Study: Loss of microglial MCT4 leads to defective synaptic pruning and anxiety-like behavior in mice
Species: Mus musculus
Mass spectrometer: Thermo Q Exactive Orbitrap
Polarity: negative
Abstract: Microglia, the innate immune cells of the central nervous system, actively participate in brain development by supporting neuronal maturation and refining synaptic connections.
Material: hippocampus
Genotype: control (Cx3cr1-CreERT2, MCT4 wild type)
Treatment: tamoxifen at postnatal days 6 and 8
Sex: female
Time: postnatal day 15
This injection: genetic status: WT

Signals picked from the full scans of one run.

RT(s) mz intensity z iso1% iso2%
105 213.025 9.1e4 - - -
105 241.573 8.6e4 - - -
105 82.039 6.0e4 - - -
105 173.117 5.1e4 - - -
105 229.144 5.1e4 - - -
105 247.072 3.8e4 - - -
105 144.922 3.6e4 - - -
105 193.089 1.5e4 - - -
105 242.985 1.2e4 - - -
105 100.990 1.2e4 - - -
105 127.075 1.2e4 - - -
105 161.045 6.8e3 - - -
105 167.012 6.7e3 - - -
105 228.040 6.3e3 - - -
105 245.103 5.9e3 - - -
105 125.023 5.2e3 - - -
105 497.167 9.7e4 - - -
105 249.077 7.4e4 2 37 -
105 129.054 6.4e4 - - -
105 185.117 6.1e4 - - -
105 114.933 4.5e4 - - -
105 158.911 2.8e4 - - -
105 93.000 1.9e4 - - -
105 235.100 1.5e4 - - -
105 226.996 1.3e4 - - -
105 180.972 1.2e4 - - -
105 261.059 1.2e4 - - -
105 305.032 1.1e4 - - -
105 157.049 7.9e3 - - -
105 253.111 7.6e3 - - -
105 211.046 7.1e3 - - -
105 122.023 7.0e3 - - -
105 197.117 6.8e3 - - -
105 184.915 5.3e3 - - -
105 104.952 5.0e3 - - -
106 255.087 9.1e4 - - -
106 241.144 6.5e4 - - -
106 307.065 6.0e4 - - -
106 157.068 5.6e4 - - -
106 118.925 5.2e4 - - -
106 339.002 3.3e4 - - -
106 160.910 3.2e4 - - -
106 161.063 2.3e4 - - -
106 127.039 1.9e4 - - -
106 163.078 1.8e4 - - -
106 177.094 1.6e4 - - -
106 102.955 1.4e4 - - -
106 185.081 1.4e4 - - -
106 221.085 1.3e4 - - -
106 227.122 1.1e4 - - -
106 247.137 1.1e4 - - -
106 253.144 1.0e4 - - -
106 129.018 9.5e3 - - -
106 158.125 8.5e3 - - -
106 201.076 8.4e3 - - -
106 321.080 7.8e3 - - -
106 380.050 7.8e3 - - -
106 279.127 7.2e3 - - -
106 126.055 5.9e3 - - -
106 199.133 3.4e4 - - -
106 353.031 1.7e4 - - -
106 285.134 9.5e3 - - -
106 159.065 9.3e3 - - -
106 355.028 8.6e3 - - -
107 362.969 6.8e4 - - -
107 269.139 5.4e4 - - -
107 315.181 5.0e4 - - -
107 249.153 3.3e4 - - -
107 223.045 1.8e4 - - -
107 287.063 1.7e4 - - -
107 141.054 8.7e3 - - -
107 133.990 5.5e3 - - -
107 307.052 6.6e4 1 20 26
107 242.943 6.2e4 - - -
107 192.964 5.4e4 - - -
107 369.228 3.0e4 - - -
107 188.009 2.0e4 - - -
107 166.923 1.9e4 - - -
107 276.919 1.6e4 - - -
107 437.022 1.1e4 - - -
107 226.986 1.1e4 - - -
107 211.133 1.0e4 - - -
107 260.902 1.0e4 - - -
107 134.951 7.4e3 - - -
107 125.059 7.4e3 - - -
107 161.979 6.1e3 - - -
108 318.929 7.4e4 - - -
108 270.975 2.9e4 - - -
108 284.991 1.9e4 - - -
108 288.936 1.6e4 - - -
108 275.929 1.2e4 - - -
108 391.017 9.8e3 - - -
108 118.040 9.7e3 - - -
108 206.944 9.7e4 - - -
108 193.926 9.2e4 - - -
108 187.133 9.0e4 - - -
108 301.040 9.0e4 1 11 -
108 160.938 8.9e4 - - -
108 357.155 7.0e4 - - -
108 323.030 6.0e4 - - -
108 383.051 6.0e4 1 20 -
108 332.945 5.9e4 - - -
108 342.997 5.6e4 - - -
108 256.959 5.4e4 - - -
108 304.914 5.2e4 - - -
108 356.016 5.1e4 - - -
108 164.926 4.7e4 - - -
108 192.928 4.6e4 - - -
108 90.932 4.6e4 - - -
108 355.018 4.2e4 - - -
108 178.948 4.0e4 - - -
108 243.908 4.0e4 - - -
108 206.979 3.9e4 - - -
108 377.076 3.6e4 - - -
108 337.900 3.6e4 - - -
108 223.100 3.5e4 - - -
108 346.960 3.4e4 - - -
108 208.939 3.3e4 - - -
108 285.096 3.2e4 - - -
108 176.969 3.1e4 - - -
108 324.044 3.0e4 - - -
108 357.013 2.9e4 - - -
108 397.066 2.7e4 - - -
108 351.915 2.7e4 - - -
108 323.884 2.6e4 - - -
108 429.002 2.6e4 - - -
108 471.958 2.6e4 1 40 -
108 338.060 2.6e4 - - -
108 119.961 2.5e4 - - -
108 337.045 2.5e4 - - -
108 436.988 2.2e4 - - -
108 367.031 2.2e4 - - -
108 336.902 2.2e4 - - -
108 365.931 2.1e4 - - -
108 359.010 2.1e4 - - -
108 321.068 2.0e4 - - -
108 350.917 2.0e4 - - -
108 302.952 1.9e4 - - -
108 360.977 1.9e4 - - -
108 139.075 1.7e4 - - -
108 89.924 1.7e4 - - -
108 71.271 1.7e4 - - -
108 322.886 1.6e4 - - -
108 470.960 1.5e4 - - -
108 316.967 1.4e4 - - -
108 452.987 1.4e4 - - -
108 261.914 1.4e4 - - -
108 485.974 1.4e4 - - -
108 290.934 1.4e4 - - -
108 364.933 1.3e4 - - -
108 162.953 1.3e4 - - -
108 246.886 1.3e4 - - -
108 237.116 1.3e4 - - -
108 338.897 1.3e4 - - -
108 379.018 1.2e4 - - -
108 90.922 1.2e4 - - -
108 443.017 1.2e4 - - -
108 128.052 1.2e4 - - -
108 134.955 1.1e4 - - -
108 513.008 1.0e4 - - -
108 410.985 1.0e4 - - -
108 295.889 9.5e3 - - -
108 379.947 9.4e3 - - -
108 285.108 9.1e3 - - -
108 180.939 8.4e3 - - -
108 484.975 8.0e3 - - -
108 378.949 7.8e3 - - -
108 74.775 7.5e3 - - -
108 91.920 7.3e3 - - -
108 419.977 7.2e3 - - -
108 330.983 6.9e3 - - -
108 311.079 6.3e3 - - -
108 369.035 9.1e4 1 16 10
108 267.072 7.5e4 - - -
108 146.922 4.6e4 - - -
108 445.137 3.3e4 1 25 -
108 91.930 3.1e4 - - -
108 162.933 2.9e4 - - -
108 310.029 2.9e4 - - -
108 209.085 2.5e4 - - -
108 178.942 2.4e4 - - -
108 503.108 2.3e4 - - -
108 257.924 2.3e4 - - -
108 194.923 2.0e4 - - -
108 148.918 2.0e4 - - -
108 92.927 1.9e4 - - -
108 151.951 1.8e4 - - -
108 147.920 1.7e4 - - -
108 409.988 1.7e4 - - -
108 343.997 1.5e4 - - -
108 125.899 1.4e4 - - -
108 278.050 1.4e4 - - -
108 518.069 1.4e4 - - -
108 102.932 1.3e4 - - -
108 347.046 1.3e4 - - -
108 382.996 1.2e4 - - -
108 498.993 1.2e4 - - -
108 425.130 9.8e3 - - -
108 148.938 9.0e3 - - -
108 313.862 8.7e3 - - -
108 467.003 8.5e3 - - -
109 243.160 6.3e4 - - -
109 353.233 5.8e4 - - -
109 331.140 6.9e3 - - -
109 146.023 4.3e4 - - -
109 152.967 3.9e4 - - -
109 338.659 3.6e4 - - -
109 295.137 2.5e4 - - -
109 253.144 1.7e4 - - -
109 227.164 1.4e4 - - -
109 201.112 1.4e4 - - -
109 178.965 1.1e4 - - -
109 271.940 9.6e3 - - -
109 219.175 7.9e3 - - -
109 191.945 5.7e3 - - -
109 377.021 9.4e4 1 27 -
109 302.073 7.7e4 - - -
109 76.968 4.7e4 - - -
109 222.065 3.9e4 - - -
109 276.053 3.6e4 - - -
109 135.044 3.5e4 - - -
109 100.932 3.2e4 - - -
109 297.065 2.8e4 - - -
109 288.083 2.8e4 - - -
109 281.088 2.4e4 - - -
109 540.330 2.3e4 - - -
109 224.121 1.8e4 - - -
109 452.278 1.6e4 - - -
109 201.149 1.6e4 - - -
109 423.027 1.3e4 - - -
109 375.041 1.1e4 - - -
109 279.048 1.1e4 - - -
109 353.070 1.1e4 - - -
109 161.936 1.0e4 - - -
109 487.148 9.7e3 - - -
109 566.345 8.8e3 - - -
109 167.070 7.5e3 - - -
109 65.013 7.3e3 - - -
109 349.073 6.0e3 - - -
110 208.104 5.7e4 - - -
110 253.093 4.6e4 - - -
110 283.137 4.6e4 - - -
110 313.114 3.1e4 - - -
110 119.033 2.6e4 - - -
110 136.015 1.3e4 - - -
110 139.039 5.8e3 - - -
110 151.039 4.2e4 - - -
110 126.904 2.1e4 - - -
110 209.109 1.9e4 - - -
110 182.988 1.5e4 - - -
110 211.127 1.3e4 - - -
110 284.107 1.2e4 - - -
110 185.154 1.2e4 - - -
110 269.175 1.1e4 - - -
110 170.027 8.9e3 - - -
110 359.101 8.5e3 - - -
110 127.896 8.2e3 - - -
110 343.070 8.2e3 - - -
110 303.073 7.0e3 - - -
110 122.974 5.3e3 - - -
111 351.217 8.0e4 - - -
111 309.153 5.2e4 - - -
111 225.061 4.9e4 - - -
111 211.046 2.7e4 - - -
111 478.293 2.1e4 - - -
111 162.099 2.1e4 - - -
111 125.899 2.1e4 - - -
111 135.970 1.9e4 - - -
111 132.055 1.5e4 - - -
111 205.106 1.4e4 - - -
111 251.112 1.4e4 - - -
111 538.314 1.4e4 - - -
111 238.097 1.2e4 - - -
111 155.070 1.1e4 - - -
111 241.180 1.1e4 - - -
111 241.039 1.0e4 - - -
111 137.023 9.1e3 - - -
111 169.086 8.7e3 - - -
111 257.102 8.6e3 - - -
111 111.019 8.0e3 - - -
111 245.103 7.4e3 - - -
111 116.923 6.9e3 - - -
111 363.042 6.6e3 - - -
111 301.129 5.0e3 - - -
111 99.044 1.2e4 - - -
111 261.025 1.0e4 - - -
112 144.044 8.4e4 - - -
112 544.267 1.5e4 - - -
112 346.049 1.5e4 - - -
112 275.168 1.2e4 - - -
112 305.032 9.5e3 - - -
112 552.330 7.4e3 - - -
112 226.996 6.3e3 - - -
112 335.021 4.5e3 - - -
112 209.102 5.6e4 - - -
112 323.168 3.6e4 - - -
112 680.341 1.9e4 - - -
113 221.132 3.6e4 - - -
113 379.156 3.5e4 - - -
113 136.039 2.3e4 - - -
113 105.959 1.7e4 - - -
113 141.091 1.5e4 - - -
113 165.836 1.3e4 - - -
113 207.115 1.2e4 - - -
113 138.018 1.0e5 - - -
113 279.163 8.2e4 - - -
113 151.039 7.6e4 - - -
113 297.119 7.0e4 1 10 -
113 135.944 6.6e4 - - -
113 359.065 6.4e4 1 18 14
113 123.901 6.0e4 - - -
113 183.010 4.4e4 - - -
113 436.283 4.3e4 1 25 -
113 571.288 4.1e4 1 30 -
113 118.925 3.8e4 - - -
113 283.191 2.8e4 - - -
113 163.839 1.3e4 - - -
113 371.083 1.3e4 - - -
113 296.085 1.2e4 - - -
113 455.142 9.7e3 - - -
113 403.252 9.0e3 - - -
113 227.201 8.9e3 - - -
113 219.087 8.6e3 - - -
113 306.200 8.4e3 - - -
113 480.309 6.7e3 - - -
113 259.118 5.1e3 - - -
113 255.088 4.8e3 - - -
113 153.091 4.6e3 - - -
114 597.304 7.8e4 1 30 -
114 137.939 2.9e4 - - -
114 337.184 2.4e4 - - -
114 257.175 2.1e4 - - -
114 707.676 2.1e4 3 90 -
114 522.283 2.0e4 - - -
114 720.373 6.7e3 - - -
114 189.094 5.4e3 - - -
114 624.315 4.9e4 1 32 -
114 393.171 2.5e4 - - -
114 332.174 1.1e4 - - -
115 150.001 9.4e4 - - -
115 295.086 8.3e4 - - -
115 223.124 5.5e4 - - -
115 199.133 4.2e4 - - -
115 329.288 3.3e4 - - -
115 323.190 3.2e4 - - -
115 221.130 2.7e4 - - -
115 213.149 2.4e4 - - -
115 125.899 1.9e4 - - -
115 343.212 1.8e4 - - -
115 284.103 1.7e4 - - -
115 291.160 1.6e4 - - -
115 168.029 1.6e4 - - -
115 358.123 1.5e4 - - -
115 268.192 1.4e4 - - -
115 281.124 1.2e4 - - -
115 273.075 9.9e3 - - -
115 343.106 9.4e3 - - -
115 116.933 8.4e3 - - -
115 132.866 8.2e3 - - -
115 722.685 7.7e3 - - -
115 207.097 7.5e3 - - -
115 269.175 5.9e3 - - -
115 650.330 5.7e3 - - -
115 271.118 5.5e3 - - -
115 213.185 5.4e3 - - -
115 88.039 5.3e3 - - -
115 225.113 5.1e3 - - -
115 201.112 4.9e3 - - -
115 317.124 4.7e3 - - -
115 130.956 4.2e3 - - -
115 409.235 1.1e4 - - -
115 349.204 6.9e3 - - -
115 271.191 5.1e3 - - -
116 307.194 6.8e4 - - -
116 407.187 1.3e4 - - -
116 403.196 9.9e3 - - -
116 564.330 9.8e3 - - -
116 389.181 4.1e3 - - -
116 337.205 7.3e4 - - -
116 524.299 3.6e4 1 36 -
116 152.034 2.1e4 - - -
116 462.299 1.9e4 1 22 -
116 626.330 9.3e3 - - -
116 528.309 6.7e3 - - -
116 134.895 3.9e3 - - -
117 381.231 5.6e4 - - -
117 664.346 4.6e4 1 28 -
117 215.165 3.3e4 - - -
117 417.210 2.3e4 - - -
117 718.358 7.8e3 - - -
117 678.362 7.3e3 - - -
117 330.291 5.5e3 - - -
117 361.150 3.5e3 - - -
117 158.060 8.4e4 - - -
117 608.320 7.2e4 1 30 -
117 321.210 4.2e4 - - -
117 351.220 2.7e4 - - -
117 704.377 2.3e4 1 38 29
117 267.109 1.6e4 - - -
117 747.565 1.3e4 1 53 -
